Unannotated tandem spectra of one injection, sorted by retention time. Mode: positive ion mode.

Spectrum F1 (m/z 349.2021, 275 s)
106.037 (122), 125.094 (159), 127.108 (128), 144.981 (136), 149.061 (186), 159.101 (178), 165.055 (526), 165.152 (150), 190.149 (117), 191.141 (106), 193.076 (117), 195.067 (89), 197.127 (103), 209.192 (142), 248.094 (184), 255.094 (159), 274.091 (153), 275.200 (103), 277.178 (109), 279.099 (181), 281.090 (92), 287.081 (134), 291.149 (117), 295.235 (367), 309.178 (161), 311.082 (120), 317.115 (139), 323.223 (97), 329.208 (161), 331.112 (131), 332.152 (153), 333.296 (100), 341.161 (173), 347.185 (225), 347.220 (150), 349.199 (999)

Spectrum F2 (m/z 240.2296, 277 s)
95.088 (18), 105.034 (114), 106.025 (8), 109.103 (7), 117.071 (7), 117.091 (12), 125.127 (9), 154.090 (8), 163.075 (170), 164.079 (31), 165.164 (9), 166.088 (7), 183.170 (9), 203.168 (8), 221.122 (7), 240.229 (999)

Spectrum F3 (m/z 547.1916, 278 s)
233.078 (90), 261.105 (90), 311.189 (52), 337.103 (999), 338.108 (173), 339.103 (49), 397.228 (44), 415.231 (56), 416.222 (57), 539.380 (74), 545.323 (57)

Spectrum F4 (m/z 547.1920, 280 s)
233.076 (310), 234.067 (73), 261.104 (91), 295.192 (46), 311.176 (41), 335.182 (44), 337.030 (67), 337.103 (999), 337.198 (64), 338.104 (246), 339.110 (60), 489.238 (40), 545.208 (49), 545.322 (92)

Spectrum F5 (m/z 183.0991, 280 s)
97.099 (50), 105.062 (31), 123.114 (112), 161.967 (145), 165.060 (92), 165.094 (86), 167.107 (59), 183.098 (999)

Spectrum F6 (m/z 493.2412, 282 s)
101.070 (95), 135.124 (115), 157.088 (139), 163.084 (104), 163.111 (110), 171.102 (104), 181.014 (89), 191.116 (154), 209.106 (94), 215.134 (92), 225.150 (87), 249.116 (249), 253.141 (87), 255.070 (90), 257.165 (87), 261.109 (129), 277.224 (97), 282.118 (92), 283.162 (141), 287.162 (119), 293.164 (176), 294.194 (94), 297.053 (102), 305.132 (213), 305.176 (100), 316.166 (95), 331.143 (107), 339.210 (85), 355.211 (110), 389.254 (112), 402.185 (87), 472.274 (117), 477.186 (125), 491.214 (141), 491.274 (290), 493.236 (999)

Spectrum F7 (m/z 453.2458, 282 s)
109.089 (121), 123.039 (112), 147.116 (130), 161.096 (119), 163.081 (132), 163.116 (184), 206.116 (125), 211.083 (171), 211.112 (145), 213.121 (151), 217.076 (108), 227.128 (182), 228.111 (123), 233.080 (478), 241.069 (195), 241.147 (147), 243.032 (145), 251.113 (169), 261.090 (119), 267.144 (145), 281.147 (208), 293.052 (130), 293.100 (130), 299.107 (154), 301.189 (151), 331.139 (119), 335.212 (162), 342.236 (112), 351.184 (112), 353.294 (130), 363.219 (123), 397.143 (121), 433.251 (136), 433.319 (106), 437.363 (106), 451.259 (999)

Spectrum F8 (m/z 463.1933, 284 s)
93.063 (41), 105.070 (35), 107.084 (48), 127.117 (43), 135.093 (33), 154.085 (41), 173.081 (45), 191.110 (41), 192.060 (48), 223.022 (33), 227.125 (37), 233.077 (88), 235.161 (37), 243.075 (46), 249.154 (33), 253.136 (46), 254.142 (33), 259.146 (33), 261.116 (80), 261.146 (33), 273.177 (37), 279.141 (36), 290.151 (47), 299.213 (39), 303.144 (37), 321.180 (37), 333.197 (35), 348.151 (40), 353.191 (35), 359.194 (38), 425.259 (38), 443.267 (68), 443.332 (50), 461.255 (109), 461.294 (53), 463.193 (999)

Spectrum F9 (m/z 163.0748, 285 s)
105.034 (618), 146.980 (67), 163.073 (999)

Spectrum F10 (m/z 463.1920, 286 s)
99.044 (17), 125.091 (27), 135.072 (23), 145.088 (23), 164.056 (18), 171.105 (23), 183.102 (25), 184.077 (27), 187.070 (21), 219.155 (28), 225.113 (20), 233.069 (72), 247.087 (18), 251.122 (26), 253.047 (25), 255.140 (20), 261.092 (38), 261.124 (20), 262.090 (25), 273.159 (23), 275.111 (25), 281.113 (29), 295.145 (20), 303.151 (40), 321.175 (17), 347.101 (44), 364.168 (20), 414.254 (19), 427.273 (22), 429.291 (17), 443.284 (25), 444.238 (25), 447.221 (18), 461.196 (42), 461.248 (82), 463.191 (999)

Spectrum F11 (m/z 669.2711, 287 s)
105.075 (26), 169.105 (45), 170.103 (31), 179.111 (44), 193.114 (32), 227.146 (101), 228.148 (50), 246.157 (28), 249.116 (29), 265.095 (30), 310.147 (26), 335.172 (31), 337.092 (61), 338.103 (34), 342.254 (28), 345.177 (34), 353.089 (52), 353.201 (31), 353.230 (56), 371.207 (43), 429.164 (47), 429.201 (50), 431.198 (27), 433.268 (34), 489.217 (43), 490.202 (27), 549.217 (112), 550.164 (27), 550.220 (36), 609.166 (45), 609.251 (246), 610.251 (93), 667.261 (28), 667.327 (57), 667.369 (30), 669.271 (999)

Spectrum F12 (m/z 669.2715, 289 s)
121.095 (43), 155.083 (45), 185.127 (50), 187.105 (42), 227.140 (61), 228.141 (51), 259.130 (47), 261.126 (45), 262.117 (42), 287.166 (47), 337.100 (95), 337.181 (44), 338.098 (78), 347.177 (51), 351.215 (45), 353.098 (75), 353.227 (49), 355.212 (47), 365.127 (66), 369.168 (57), 379.179 (45), 413.201 (43), 423.196 (45), 429.184 (74), 430.191 (48), 438.210 (75), 489.206 (113), 549.224 (175), 550.231 (95), 609.198 (70), 609.262 (163), 610.260 (141), 611.198 (51), 611.265 (63), 667.323 (75), 669.271 (999)

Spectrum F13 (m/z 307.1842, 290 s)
109.061 (139), 109.107 (144), 117.018 (144), 121.106 (153), 122.072 (141), 145.073 (136), 159.077 (374), 160.079 (165), 161.086 (195), 169.097 (171), 171.115 (195), 173.062 (295), 181.085 (147), 189.116 (136), 190.113 (242), 200.976 (147), 206.006 (180), 208.978 (171), 215.144 (224), 217.132 (150), 231.125 (183), 233.143 (150), 241.769 (136), 247.108 (150), 247.155 (141), 261.288 (195), 269.144 (141), 271.088 (171), 271.170 (221), 272.147 (195), 272.164 (212), 287.184 (159), 289.182 (999), 291.191 (233), 305.258 (147), 307.181 (917)

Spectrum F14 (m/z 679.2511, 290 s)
157.099 (40), 227.117 (49), 239.099 (47), 263.092 (54), 270.151 (49), 303.152 (41), 335.207 (153), 335.236 (54), 337.098 (514), 338.105 (174), 351.140 (48), 365.130 (999), 366.134 (220), 431.187 (41), 433.246 (112), 435.178 (41), 435.248 (77), 555.318 (40), 658.364 (56), 677.208 (41)

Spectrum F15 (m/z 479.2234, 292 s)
233.077 (999), 234.080 (153), 255.111 (41), 267.158 (119), 269.132 (267), 307.117 (47), 379.147 (45), 406.096 (52), 477.164 (48), 477.248 (57), 477.296 (104)

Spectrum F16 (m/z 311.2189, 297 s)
100.057 (274), 109.083 (251), 113.092 (324), 131.078 (582), 133.078 (278), 135.113 (285), 136.119 (278), 139.075 (355), 147.046 (270), 163.111 (451), 167.078 (285), 175.084 (390), 177.118 (336), 197.022 (293), 201.128 (482), 213.121 (278), 213.152 (316), 235.122 (320), 247.179 (289), 248.141 (289), 257.169 (340), 257.195 (343), 259.205 (328), 275.172 (366), 275.202 (926), 276.213 (370), 277.159 (332), 291.151 (444), 292.194 (328), 292.223 (301), 293.182 (764), 293.209 (621), 294.199 (316), 309.172 (548), 309.198 (999), 311.218 (513)

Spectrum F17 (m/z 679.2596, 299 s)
335.187 (41), 337.100 (450), 338.109 (160), 365.137 (999), 365.214 (62), 366.129 (157), 367.141 (61), 367.204 (47)

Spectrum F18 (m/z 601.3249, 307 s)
103.072 (93), 169.083 (73), 171.094 (98), 189.113 (290), 211.090 (91), 227.125 (368), 245.138 (88), 255.139 (76), 257.132 (70), 261.108 (452), 267.147 (101), 301.158 (67), 311.176 (67), 365.056 (71), 365.096 (284), 365.129 (999), 365.214 (139), 366.137 (309), 385.217 (81), 389.171 (78), 395.182 (83), 397.224 (136), 398.231 (68), 401.233 (94), 409.211 (66), 413.192 (268), 415.228 (67), 540.337 (69), 565.302 (108), 581.307 (119), 583.305 (355), 584.323 (104), 598.314 (466), 599.265 (167), 599.319 (218), 599.417 (71)

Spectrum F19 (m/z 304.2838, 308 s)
95.079 (21), 120.933 (35), 121.064 (18), 122.083 (26), 123.083 (24), 129.053 (27), 136.923 (20), 165.132 (21), 172.941 (32), 178.095 (19), 201.170 (13), 225.184 (18), 227.153 (21), 235.144 (19), 242.262 (27), 249.227 (13), 255.089 (20), 256.140 (15), 256.259 (208), 257.264 (59), 261.187 (12), 265.148 (15), 267.175 (9), 282.169 (19), 286.258 (28), 287.296 (19), 287.727 (24), 288.180 (20), 289.234 (14), 304.282 (999)

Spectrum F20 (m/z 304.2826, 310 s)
95.086 (79), 125.094 (95), 139.103 (58), 149.062 (74), 155.074 (82), 155.148 (105), 157.118 (60), 191.101 (77), 197.065 (58), 241.102 (67), 248.812 (104), 249.071 (82), 256.261 (434), 257.119 (65), 257.275 (102), 285.189 (45), 286.199 (119), 287.134 (95), 287.202 (55), 296.965 (50), 304.284 (999)

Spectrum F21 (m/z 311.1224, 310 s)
93.071 (91), 95.046 (164), 95.072 (88), 99.043 (176), 105.035 (100), 106.995 (134), 107.049 (85), 119.047 (108), 121.039 (144), 121.101 (108), 137.062 (88), 137.103 (102), 139.107 (135), 151.047 (112), 167.123 (113), 171.087 (117), 177.091 (83), 179.146 (103), 181.119 (95), 183.217 (85), 193.127 (110), 193.148 (112), 205.094 (88), 221.200 (113), 230.204 (127), 247.201 (86), 273.115 (105), 291.193 (173), 292.182 (147), 293.150 (157), 293.178 (108), 293.197 (124), 294.243 (110), 295.228 (359), 309.197 (349), 311.125 (999)

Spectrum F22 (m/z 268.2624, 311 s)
107.083 (13), 121.100 (22), 122.059 (23), 125.097 (22), 127.077 (30), 150.055 (24), 153.094 (14), 153.163 (11), 182.124 (13), 190.111 (21), 193.145 (14), 195.136 (18), 209.090 (17), 211.202 (13), 221.151 (14), 233.172 (12), 235.166 (21), 237.079 (20), 251.159 (17), 259.760 (9), 268.261 (999)

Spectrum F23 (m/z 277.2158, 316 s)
91.052 (999), 97.062 (698), 97.087 (471), 133.100 (386), 137.128 (650), 141.089 (283), 165.130 (500), 167.074 (368), 179.109 (603), 181.155 (575), 193.076 (160), 193.102 (500), 197.010 (462), 197.036 (462), 199.145 (650), 215.074 (339), 220.023 (546), 223.125 (584), 239.113 (612), 241.194 (349), 247.087 (452), 252.997 (170), 259.222 (330), 261.173 (330), 275.083 (377)

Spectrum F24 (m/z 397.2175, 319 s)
85.074 (120), 93.066 (155), 149.070 (97), 157.080 (108), 173.103 (89), 179.107 (123), 181.125 (108), 193.011 (79), 211.140 (82), 224.137 (111), 233.064 (181), 238.098 (87), 261.092 (85), 262.125 (84), 262.207 (84), 270.192 (87), 271.090 (84), 275.168 (92), 276.250 (138), 277.175 (89), 281.087 (102), 288.102 (87), 299.192 (108), 331.228 (92), 335.246 (97), 337.121 (123), 361.129 (84), 369.173 (92), 371.209 (85), 377.226 (84), 381.252 (145), 381.291 (104), 389.206 (85), 395.163 (400), 395.235 (155), 397.217 (999)

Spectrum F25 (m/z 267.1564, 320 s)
95.086 (70), 99.074 (31), 110.100 (23), 167.102 (61), 187.072 (47), 204.166 (53), 207.145 (79), 215.056 (64), 229.194 (69), 233.195 (28), 249.137 (72), 250.187 (56), 251.141 (77), 251.189 (40), 263.295 (60), 265.245 (37), 267.155 (999)

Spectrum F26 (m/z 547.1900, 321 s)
233.078 (341), 234.094 (45), 335.218 (405), 336.211 (104), 337.103 (999), 337.225 (54), 338.054 (60), 338.105 (154), 347.190 (45), 529.302 (63), 545.329 (117)

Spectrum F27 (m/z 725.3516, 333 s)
125.105 (44), 337.106 (147), 338.110 (57), 355.141 (50), 381.212 (49), 393.265 (42), 407.249 (51), 409.273 (51), 411.075 (42), 411.135 (44), 411.236 (999), 412.231 (205), 723.359 (73), 723.410 (49), 723.462 (74)

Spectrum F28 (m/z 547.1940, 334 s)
184.072 (319), 233.038 (51), 233.071 (95), 337.104 (999), 338.110 (241), 544.307 (43), 544.343 (78), 545.343 (67)

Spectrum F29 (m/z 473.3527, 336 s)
98.979 (76), 99.069 (232), 112.076 (77), 124.117 (99), 140.111 (79), 183.135 (90), 183.162 (238), 184.166 (123), 198.149 (208), 210.154 (183), 211.128 (107), 212.165 (592), 213.073 (81), 213.169 (142), 228.157 (782), 229.156 (98), 233.072 (185), 234.111 (246), 250.182 (76), 261.101 (459), 262.111 (94), 271.202 (136), 301.220 (76), 313.201 (87), 315.228 (146), 318.212 (208), 319.231 (79), 324.252 (86), 324.296 (143), 367.155 (86), 370.290 (257), 453.326 (82), 456.039 (77), 470.393 (106), 471.272 (91), 473.356 (999)

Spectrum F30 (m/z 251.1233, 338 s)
76.979 (222), 135.112 (89), 138.006 (33), 167.105 (79), 177.073 (79), 195.107 (63), 211.134 (93), 216.016 (22), 216.136 (83), 238.088 (83), 238.944 (127), 249.059 (60), 251.126 (999)

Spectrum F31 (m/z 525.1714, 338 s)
105.037 (261), 157.072 (435), 158.085 (298), 168.091 (245), 170.145 (232), 184.071 (440), 189.007 (311), 189.113 (427), 191.067 (290), 199.166 (560), 237.107 (282), 247.026 (241), 249.061 (265), 261.036 (303), 261.084 (576), 261.105 (800), 267.166 (261), 271.149 (269), 277.185 (307), 280.227 (315), 293.122 (294), 295.225 (236), 305.100 (999), 309.195 (241), 322.196 (274), 325.245 (253), 337.108 (431), 338.080 (294), 345.072 (286), 403.134 (278), 403.176 (365), 409.126 (626), 410.115 (340), 459.346 (232), 507.337 (365), 523.288 (274)

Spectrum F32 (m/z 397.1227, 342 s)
105.037 (138), 107.077 (155), 109.104 (122), 121.097 (102), 125.069 (112), 142.939 (142), 149.056 (126), 163.068 (145), 164.076 (108), 183.098 (110), 187.088 (126), 211.145 (102), 223.143 (146), 231.061 (433), 245.040 (214), 245.079 (999), 250.141 (108), 251.132 (94), 251.160 (112), 251.196 (90), 253.142 (102), 265.181 (92), 267.055 (136), 279.194 (140), 280.150 (92), 281.183 (138), 297.175 (146), 337.110 (116), 349.211 (153), 350.213 (90), 359.259 (90), 367.126 (90), 378.271 (157), 387.210 (92), 395.269 (435), 397.119 (588)

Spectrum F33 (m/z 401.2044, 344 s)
122.050 (27), 149.057 (25), 159.042 (27), 159.072 (28), 160.984 (28), 179.014 (21), 196.994 (25), 209.110 (21), 214.048 (28), 223.139 (21), 231.164 (25), 241.191 (23), 255.174 (25), 259.135 (20), 267.186 (21), 269.238 (21), 270.065 (22), 271.082 (31), 271.218 (29), 291.231 (26), 291.266 (32), 301.090 (23), 311.208 (32), 343.228 (24), 345.062 (51), 345.144 (207), 350.197 (27), 365.240 (23), 384.251 (22), 385.253 (30), 386.293 (23), 390.098 (25), 399.173 (230), 399.248 (26), 399.305 (81), 401.207 (999)

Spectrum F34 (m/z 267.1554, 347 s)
85.068 (82), 110.069 (74), 111.083 (85), 153.084 (67), 169.119 (96), 175.144 (48), 185.130 (67), 189.152 (47), 191.147 (51), 196.128 (28), 205.188 (57), 206.164 (55), 215.178 (74), 223.141 (59), 223.188 (76), 223.210 (82), 227.076 (58), 231.180 (72), 249.125 (45), 249.150 (58), 249.193 (99), 249.219 (54), 251.200 (243), 265.269 (58), 267.158 (999)

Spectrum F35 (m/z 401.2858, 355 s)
123.108 (15), 133.104 (12), 144.085 (12), 148.076 (9), 163.041 (16), 165.042 (8), 171.081 (12), 173.054 (12), 191.095 (11), 225.152 (7), 233.072 (11), 240.959 (8), 245.167 (12), 249.765 (11), 261.128 (8), 271.204 (12), 273.051 (10), 273.172 (14), 273.194 (12), 289.099 (10), 296.253 (25), 296.291 (168), 297.300 (15), 299.052 (13), 320.270 (12), 321.130 (12), 341.090 (9), 385.289 (14), 399.349 (7), 401.285 (999)

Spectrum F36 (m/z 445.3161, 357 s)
105.029 (104), 141.012 (70), 149.057 (59), 153.059 (62), 163.076 (79), 202.959 (264), 209.078 (133), 213.076 (59), 220.969 (207), 223.139 (54), 249.110 (60), 252.997 (65), 255.082 (91), 257.164 (68), 261.120 (75), 267.221 (59), 269.142 (88), 271.030 (54), 279.229 (86), 299.229 (60), 311.230 (93), 312.158 (59), 315.075 (63), 328.223 (71), 363.316 (170), 389.166 (91), 425.275 (69), 425.358 (56), 426.334 (60), 427.290 (76), 428.375 (63), 429.300 (64), 443.077 (96), 443.308 (141), 443.377 (58), 445.314 (999)

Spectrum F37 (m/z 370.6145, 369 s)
105.034 (611), 163.072 (999), 164.083 (58), 253.005 (78), 275.033 (43), 353.272 (54), 368.136 (59)

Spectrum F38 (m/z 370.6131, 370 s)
105.033 (576), 106.029 (82), 163.075 (999), 164.074 (118), 165.127 (41), 200.983 (41), 268.259 (51), 311.068 (60), 313.062 (45), 335.289 (40), 368.139 (42)

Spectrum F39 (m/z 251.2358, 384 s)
95.086 (88), 97.053 (58), 97.102 (65), 149.128 (48), 153.129 (76), 155.107 (31), 169.111 (31), 169.127 (56), 169.150 (110), 171.164 (49), 191.186 (42), 225.211 (28), 233.204 (62), 233.236 (31), 234.151 (80), 234.229 (85), 235.153 (71), 251.234 (999)

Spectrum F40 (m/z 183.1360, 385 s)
89.021 (152), 93.067 (101), 95.078 (147), 137.126 (114), 165.066 (97), 177.990 (88), 183.136 (999)

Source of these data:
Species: Homo sapiens
Instrument: maXis
Study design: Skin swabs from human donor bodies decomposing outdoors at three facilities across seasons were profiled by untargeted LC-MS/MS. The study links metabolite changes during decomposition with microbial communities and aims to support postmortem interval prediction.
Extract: 80% methanol
Treatment: decomposition of donor body outdoors
Method: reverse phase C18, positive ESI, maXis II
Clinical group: deceased
Material: skin swab
Study: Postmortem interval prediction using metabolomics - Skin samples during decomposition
